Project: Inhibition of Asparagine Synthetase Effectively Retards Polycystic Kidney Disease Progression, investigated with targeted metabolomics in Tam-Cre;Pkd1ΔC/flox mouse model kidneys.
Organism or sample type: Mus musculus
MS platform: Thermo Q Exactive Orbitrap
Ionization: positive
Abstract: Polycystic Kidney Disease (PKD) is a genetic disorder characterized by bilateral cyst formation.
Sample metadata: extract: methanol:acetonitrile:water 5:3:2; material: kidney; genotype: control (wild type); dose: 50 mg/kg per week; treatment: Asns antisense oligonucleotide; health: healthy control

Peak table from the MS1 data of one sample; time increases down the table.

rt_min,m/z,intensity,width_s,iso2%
2.11,864.591,7.7e4,8,-
2.11,504.306,7.2e4,2,-
2.11,382.754,6.4e4,3,-
2.11,328.137,9.7e5,2,-
2.11,135.080,2.1e5,1,-
2.11,90.507,1.9e5,4,-
2.11,221.074,1.5e5,1,-
2.11,272.295,1.2e5,1,-
2.11,267.123,1.1e5,1,-
2.11,114.091,7.2e4,20,-
2.11,721.558,6.9e4,9,-
2.11,566.382,6.7e4,2,-
2.11,582.378,2.7e5,2,-
2.11,282.152,1.8e5,2,-
2.11,109.065,1.6e5,1,-
2.11,796.621,1.2e5,14,-
2.11,355.278,9.4e4,6,-
2.11,681.495,9.4e4,5,-
2.11,230.175,7.7e4,1,-
2.11,157.122,7.1e4,5,-
2.12,768.591,1.1e6,14,14
2.12,154.990,1.0e6,10,-
2.12,91.054,8.6e5,1,-
2.12,295.227,7.9e5,1,-
2.12,353.230,6.9e5,1,-
2.12,302.306,6.7e5,1,-
2.12,76.075,6.2e5,1,-
2.12,744.591,5.3e5,13,-
2.12,313.237,4.7e5,1,-
2.12,766.574,3.7e5,14,-
2.12,279.093,3.6e5,1,-
2.12,303.174,3.5e5,2,-
2.12,91.055,3.5e5,1,-
2.12,305.312,3.1e5,1,-
2.12,622.408,2.9e5,4,-
2.12,212.237,2.5e5,1,-
2.12,151.112,2.3e5,2,-
2.12,550.278,2.3e5,3,-
2.12,151.075,2.1e5,2,-
2.12,213.601,1.6e5,1,-
2.12,775.547,1.5e5,11,-
2.12,199.180,1.3e5,14,-
2.12,195.174,1.3e5,2,-
2.12,76.075,1.2e5,1,-
2.12,579.361,1.1e5,1,-
2.12,254.175,9.1e4,1,-
2.12,90.179,8.7e4,14,-
2.12,774.601,6.5e4,7,-
2.12,352.291,6.4e4,3,-
2.12,92.734,5.6e4,12,-
2.12,834.601,1.5e6,17,-
2.12,818.606,1.5e6,14,23
2.12,580.361,1.0e6,4,-
2.12,808.585,8.8e5,14,-
2.12,110.071,7.7e5,1,-
2.12,762.591,7.2e5,14,-
2.12,206.067,6.4e5,1,-
2.12,804.554,6.1e5,12,-
2.12,84.510,2.8e5,6,-
2.12,837.620,2.8e5,13,-
2.12,813.685,2.3e5,3,-
2.12,732.610,2.0e5,10,-
2.12,99.014,1.8e5,4,-
2.12,557.348,1.5e5,1,-
2.12,358.277,1.4e5,1,-
2.12,175.112,1.4e5,1,-
2.12,185.154,1.3e5,1,-
2.12,718.575,1.3e5,11,-
2.12,796.585,1.3e5,6,-
2.12,785.653,1.2e5,3,-
2.12,772.585,1.2e5,2,-
2.12,162.076,1.0e5,2,-
2.12,817.594,7.5e4,11,-
2.12,87.512,7.3e4,12,-
2.12,707.542,7.2e4,10,-
2.12,694.465,6.9e4,3,-
2.12,852.552,6.8e4,8,-
2.12,692.559,6.5e4,4,-
2.12,199.169,6.5e4,2,-
2.12,528.411,6.4e4,4,-
2.12,747.573,6.4e4,8,-
2.12,224.988,5.8e4,7,-
2.13,99.512,2.9e5,3,-
2.13,192.138,1.4e5,1,-
2.13,389.727,1.4e5,5,-
2.13,345.227,1.3e5,1,-
2.13,535.335,1.2e5,2,-
2.13,571.035,1.1e5,1,-
2.13,165.091,9.7e4,1,-
2.13,209.154,7.4e4,5,-
2.13,181.122,6.6e4,2,-
2.13,244.191,5.3e4,2,-
2.13,573.032,1.9e5,1,-
2.13,659.482,1.3e5,5,-
2.13,484.384,8.7e4,2,-
2.13,300.326,8.6e4,2,-
2.13,383.243,7.8e4,2,-
2.13,676.455,7.7e4,4,-
2.13,174.090,7.3e4,2,-
2.13,742.575,6.9e4,8,-
2.13,330.163,5.6e4,11,-
2.14,111.020,1.5e6,5,-
2.14,513.322,1.5e5,2,-
2.14,242.284,1.1e5,4,-
2.14,344.316,6.8e4,2,-
2.14,72.081,6.6e4,2,-
2.14,154.097,6.1e4,2,-
2.14,140.082,9.9e5,3,-
2.14,558.421,1.4e5,2,-
2.14,491.309,1.3e5,2,-
2.14,90.008,1.0e5,5,-
2.14,225.149,9.7e4,1,-
2.14,438.358,8.1e4,1,-
2.14,436.766,6.4e4,5,-
2.14,155.993,5.7e4,2,-
2.15,178.123,4.4e5,2,-
2.15,311.185,3.9e5,1,-
2.15,327.008,3.7e5,1,-
2.15,468.368,1.4e5,1,-
2.15,331.002,1.2e5,1,-
2.15,503.296,9.8e4,2,-
2.15,176.106,8.4e4,2,-
2.15,618.321,7.9e4,1,-
2.15,322.259,7.8e4,3,-
2.15,752.551,5.5e4,2,-
2.15,299.183,7.1e5,2,-
2.15,198.185,6.6e5,2,-
2.15,294.227,4.4e5,1,-
2.15,171.138,4.2e5,2,-
2.15,277.201,3.9e5,2,-
2.15,329.005,3.4e5,1,-
2.15,225.196,2.6e5,2,-
2.15,469.295,1.3e5,2,-
2.15,334.311,9.9e4,1,-
2.15,550.350,8.7e4,2,-
2.15,698.439,8.6e4,2,-
2.16,194.154,6.5e5,2,-
2.16,300.290,2.2e5,2,-
2.16,88.178,1.7e5,6,-
2.16,659.983,1.1e5,5,-
2.16,348.326,1.1e5,2,-
2.16,500.277,9.2e4,2,-
2.16,421.265,8.7e4,6,-
2.16,754.538,7.4e4,14,-
2.16,404.220,7.4e4,1,-
2.16,175.090,6.2e4,6,-
2.16,527.296,5.7e4,1,-
2.16,393.286,1.2e6,2,-
2.16,376.259,7.3e5,1,-
2.16,387.193,5.4e5,1,-
2.16,474.358,4.4e5,2,-
2.16,398.241,4.4e5,1,-
2.16,386.327,4.3e5,2,-
2.16,288.641,3.5e5,3,-
2.16,330.228,3.1e5,1,-
2.16,421.317,1.9e5,1,-
2.16,548.371,1.3e5,2,-
2.16,384.322,1.3e5,2,-
2.16,80.504,8.0e4,17,-
2.16,797.625,7.0e4,12,-
2.16,106.086,6.1e4,1,-
2.16,771.609,5.8e4,7,-
2.16,458.254,4.7e5,1,-
2.16,544.338,4.3e5,3,-
2.16,838.546,2.9e5,1,-
2.16,87.055,1.9e5,7,-
2.16,119.086,1.5e5,7,-
2.16,266.284,1.2e5,3,-
2.16,608.393,1.1e5,8,-
2.16,419.302,1.1e5,1,-
2.16,744.453,1.1e5,1,-
2.16,235.133,1.0e5,1,-
2.16,127.112,7.4e4,4,-
2.16,572.437,5.9e4,4,-
2.16,183.174,5.3e4,6,-
2.17,101.035,8.0e5,2,-
2.17,437.193,6.4e5,1,-
2.17,494.254,4.4e5,1,-
2.17,594.377,4.0e5,4,-
2.17,460.269,3.6e5,1,-
2.17,103.087,2.4e5,7,-
2.17,149.023,2.3e5,1,-
2.17,550.387,2.0e5,5,-
2.17,594.321,1.5e5,1,-
2.17,700.427,8.2e4,2,-
2.17,211.169,6.3e4,2,-
2.17,177.055,3.7e5,1,-
2.17,223.097,2.1e5,1,-
2.17,249.206,1.8e5,1,-
2.17,151.112,1.7e5,2,-
2.17,271.188,1.4e5,1,-
2.17,255.582,1.3e5,1,-
2.17,177.127,1.2e5,2,-
2.17,656.401,8.9e4,1,-
2.17,135.081,8.5e4,2,-
2.17,309.154,8.1e4,2,-
2.17,284.295,6.3e4,3,-
2.18,115.050,3.8e5,12,-
2.18,76.039,3.3e5,7,-
2.18,295.190,1.8e5,1,-
2.18,297.242,1.1e5,8,-
2.18,255.195,8.6e4,1,-
2.18,390.229,5.8e4,11,-
2.18,343.787,5.3e4,3,-
2.18,227.201,1.2e5,2,-
2.19,172.170,2.6e5,1,-
2.19,317.189,1.7e5,2,-
2.19,418.244,1.1e5,1,-
2.19,423.199,1.0e5,1,-
2.19,161.987,7.6e4,1,-
2.19,256.300,2.0e5,4,-
2.19,330.337,1.6e5,2,-
2.19,455.385,1.5e5,1,-
2.19,570.320,9.2e4,1,-
2.19,373.295,8.0e4,1,-
2.19,786.505,7.8e4,11,-
2.19,630.479,7.4e4,4,-
2.19,391.305,7.2e4,1,-
2.19,343.266,5.7e4,6,-
2.19,639.946,5.6e4,4,-
2.19,674.505,5.3e4,2,-
2.20,99.014,1.4e5,5,-
2.20,412.342,1.3e5,2,-
2.20,201.185,1.0e5,2,-
2.20,498.400,1.0e5,3,-
2.20,616.463,9.7e4,3,-
2.20,263.081,8.9e4,1,-
2.20,201.127,6.2e4,1,-
2.20,297.076,1.7e5,2,-
2.20,637.468,1.3e5,5,-
2.20,586.453,7.2e4,5,-
2.20,414.337,5.5e4,2,-
2.20,454.374,1.3e5,2,-
2.20,318.315,1.1e5,3,-
2.20,319.058,1.0e5,1,-
2.20,410.348,9.0e4,5,-
2.20,542.426,8.5e4,5,-
2.21,450.358,8.6e5,2,-
2.21,298.347,4.3e5,2,-
2.21,153.127,8.2e4,3,-
2.21,459.329,6.3e4,5,-
2.21,100.063,2.8e5,1,-
2.21,100.040,2.5e5,3,-
2.21,96.056,2.0e5,1,-
2.21,117.066,1.7e5,5,-
2.21,690.434,1.1e5,3,-
2.22,284.168,3.8e5,2,-
2.22,256.227,1.5e5,2,-
2.22,349.295,8.6e4,2,-
2.22,371.327,1.4e6,2,-
2.22,212.201,2.9e5,1,-
2.22,286.310,2.1e5,4,-
2.22,615.455,1.5e5,4,-
2.22,666.434,1.5e5,4,-
2.22,90.008,1.1e5,2,-
2.22,540.411,6.9e4,3,-
2.22,268.263,6.9e4,2,-
2.22,588.432,6.6e4,2,-
2.22,618.435,5.8e4,3,-
2.23,191.143,2.3e5,1,-
2.23,544.406,1.0e5,2,-
2.23,496.385,7.5e4,3,-
2.23,414.358,5.5e4,2,-
2.24,500.380,1.2e5,1,-
2.24,408.332,8.6e4,2,-
2.24,251.200,5.5e4,3,-
2.24,101.071,8.7e5,7,-
2.24,212.616,1.3e5,1,-
2.24,456.353,1.2e5,2,-
2.24,183.080,1.1e5,2,-
2.24,310.235,1.0e5,1,-
2.24,452.357,9.0e4,2,-
2.24,390.337,9.0e4,3,-
2.24,367.332,7.5e4,2,-
2.24,98.014,6.1e4,4,-
2.24,364.306,5.9e4,2,-
2.25,110.071,1.3e6,7,-
2.25,111.092,4.9e5,3,-
2.25,412.327,1.1e5,1,-
2.25,281.295,9.7e4,4,-
2.25,329.230,9.1e4,1,-
2.25,302.233,6.9e4,2,-
2.25,136.062,6.2e4,16,-
2.25,297.082,5.8e4,1,-
2.25,111.020,1.1e6,2,-
2.25,219.095,6.8e5,1,-
2.25,242.284,5.9e5,4,-
2.25,444.368,4.2e5,3,-
2.25,593.442,1.7e5,4,-
2.25,111.522,1.4e5,6,-
2.25,307.248,1.4e5,1,-
2.25,307.188,1.2e5,2,-
2.25,324.274,1.0e5,1,-
2.25,340.321,7.8e4,2,-
2.25,534.288,7.8e4,1,-
2.25,373.257,6.4e4,2,-
2.25,223.169,6.1e4,2,-
2.25,368.301,1.3e5,1,-
2.25,327.214,1.0e5,6,-
2.25,674.505,1.0e5,1,-
2.25,548.275,8.2e4,2,-
2.25,263.222,7.4e4,1,-
2.25,90.008,7.3e4,2,-
2.25,556.442,7.0e4,5,-
2.26,299.258,2.5e5,1,-
2.26,281.247,1.6e5,2,-
2.26,319.227,9.3e4,1,-
2.26,285.205,5.6e4,2,-
2.26,707.542,5.4e4,3,-
2.26,140.082,1.5e6,3,-
2.26,99.055,1.4e6,3,-
2.26,193.122,4.7e5,2,-
2.26,290.610,1.2e5,2,-
2.26,512.416,7.5e4,5,-
2.26,752.550,6.6e4,7,-
2.26,271.227,5.8e4,6,-
2.26,164.101,5.4e4,5,-
2.27,167.070,1.7e6,1,-
2.27,750.544,6.0e5,12,-
2.27,274.184,4.7e5,2,-
2.27,409.724,2.0e5,2,-
2.27,322.183,1.2e5,2,-
2.27,104.107,9.0e4,4,-
2.27,100.086,8.4e4,3,-
2.27,204.124,5.4e4,2,-
2.27,182.009,9.5e5,1,-
2.27,402.358,3.6e5,4,-
2.27,748.528,3.5e5,12,-
2.27,422.732,2.1e5,9,-
2.27,772.527,2.0e5,9,-
2.27,742.535,2.0e5,6,-
2.27,209.154,1.9e5,1,-
2.27,716.523,1.8e5,9,-
2.27,199.169,1.2e5,2,-
2.27,87.838,1.1e5,8,-
2.27,537.380,9.5e4,2,-
2.27,419.756,8.9e4,12,-
2.27,444.764,8.8e4,6,-
2.27,279.159,8.6e4,1,-
2.27,440.374,6.9e4,2,-
2.27,477.377,5.8e4,2,-
2.27,155.994,5.7e4,6,-
2.27,422.324,5.5e4,2,-
2.28,74.096,1.2e6,54,-
2.28,244.227,7.8e5,1,-
2.28,206.096,3.6e5,1,-
2.28,111.522,1.5e5,2,-
2.28,631.393,1.2e5,1,-
2.28,90.009,1.1e5,4,-
2.28,68.993,8.6e4,5,-
2.28,67.042,8.2e4,14,-
2.28,108.056,7.7e4,5,-
2.28,180.990,7.4e4,10,-
2.28,424.363,7.0e4,3,-
2.28,177.077,6.5e4,7,-
2.28,188.093,6.4e4,7,-
2.28,746.510,5.4e4,14,-
2.28,89.507,1.7e6,19,-
2.28,609.379,1.8e5,1,-
2.28,515.366,8.3e4,2,-
2.28,426.341,6.4e4,3,-
2.28,109.524,5.4e4,4,-
2.29,587.366,2.7e5,1,-
2.29,476.373,1.8e5,3,-
2.29,382.316,1.7e5,4,-
2.29,589.844,1.2e5,1,-
2.29,565.353,3.6e5,1,-
2.29,338.290,3.1e5,3,-
2.29,343.245,2.4e5,2,-
2.29,471.340,2.2e5,2,-
2.29,321.263,1.8e5,3,-
2.29,493.353,1.7e5,2,-
2.29,387.272,1.4e5,4,-
2.29,99.014,1.1e5,1,-
2.29,546.356,1.0e5,1,-
2.29,473.818,8.5e4,2,-
2.29,681.791,7.6e4,2,-
2.29,281.165,7.2e4,1,-
2.29,667.116,6.7e4,2,-
2.29,112.018,5.9e5,10,-
2.29,543.340,3.4e5,1,-
2.29,408.293,2.5e5,3,-
2.29,251.128,1.9e5,1,-
2.29,545.818,1.3e5,1,-
2.29,567.831,1.2e5,1,-
2.29,366.337,1.1e5,4,-
2.29,524.343,1.1e5,1,-
2.29,652.775,6.3e4,3,-
2.29,690.499,5.3e4,2,-
2.30,449.327,1.9e5,2,-
2.30,523.805,1.3e5,1,-
2.30,451.805,1.2e5,1,-
2.30,646.474,6.6e4,1,-
2.30,521.327,3.4e5,1,-
2.30,502.329,1.2e5,1,-
2.30,602.447,8.4e4,2,-
2.30,696.467,7.2e4,2,-
2.31,740.523,1.5e6,16,-
2.31,154.990,1.0e6,12,-
2.31,268.300,8.5e5,4,-
